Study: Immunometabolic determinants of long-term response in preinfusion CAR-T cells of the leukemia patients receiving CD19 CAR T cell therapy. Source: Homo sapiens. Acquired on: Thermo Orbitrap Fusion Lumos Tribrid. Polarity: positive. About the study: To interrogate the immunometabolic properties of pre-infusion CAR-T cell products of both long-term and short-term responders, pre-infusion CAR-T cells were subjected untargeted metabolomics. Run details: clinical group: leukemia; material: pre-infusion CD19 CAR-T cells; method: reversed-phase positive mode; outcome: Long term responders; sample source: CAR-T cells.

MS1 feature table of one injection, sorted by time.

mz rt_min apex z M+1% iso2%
714.3929 5.24 4.6e5 - - -
769.4255 5.24 4.5e5 - - -
769.2428 5.24 4.5e5 - - -
744.8628 5.24 4.2e5 - - -
1224.2378 5.24 4.2e5 - - -
953.0785 5.24 4.0e5 - - -
659.9025 5.24 4.0e5 - - -
952.1871 5.24 3.9e5 1 51 -
845.9659 5.24 3.9e5 - - -
768.9692 5.24 3.7e5 - - -
819.1476 5.24 3.3e5 - - -
704.9729 5.24 3.1e5 - - -
718.0628 5.24 3.0e5 - - -
1224.9550 5.24 2.9e5 - - -
660.1341 5.24 2.9e5 - - -
830.8418 5.24 2.8e5 - - -
1072.0862 5.24 2.7e5 - - -
779.1543 5.24 2.6e5 1 66 -
712.2966 5.24 2.3e5 - - -
818.8476 5.24 2.3e5 2 63 -
744.9538 5.24 2.1e5 - - -
1245.0050 5.24 2.0e5 - - -
767.1628 5.24 1.9e5 - - -
1427.9400 5.24 1.9e5 3 200 -
745.0455 5.24 1.9e5 - - -
1023.3050 5.24 1.9e5 2 125 -
939.6252 5.24 1.8e5 - - -
1023.4310 5.24 1.8e5 2 83 -
996.8070 5.24 1.7e5 - - -
857.5708 5.25 1.4e6 - - -
857.2699 5.25 1.3e6 2 67 -
952.2985 5.25 8.3e5 3 208 -
857.1694 5.25 8.3e5 2 153 -
1071.2093 5.25 6.4e5 2 155 -
659.7486 5.25 5.3e5 - - -
659.8253 5.25 4.7e5 - - -
715.0609 5.25 4.3e5 - - -
857.0693 5.25 3.9e5 1 30 -
705.1401 5.25 3.7e5 - - -
705.0566 5.25 3.6e5 3 68 -
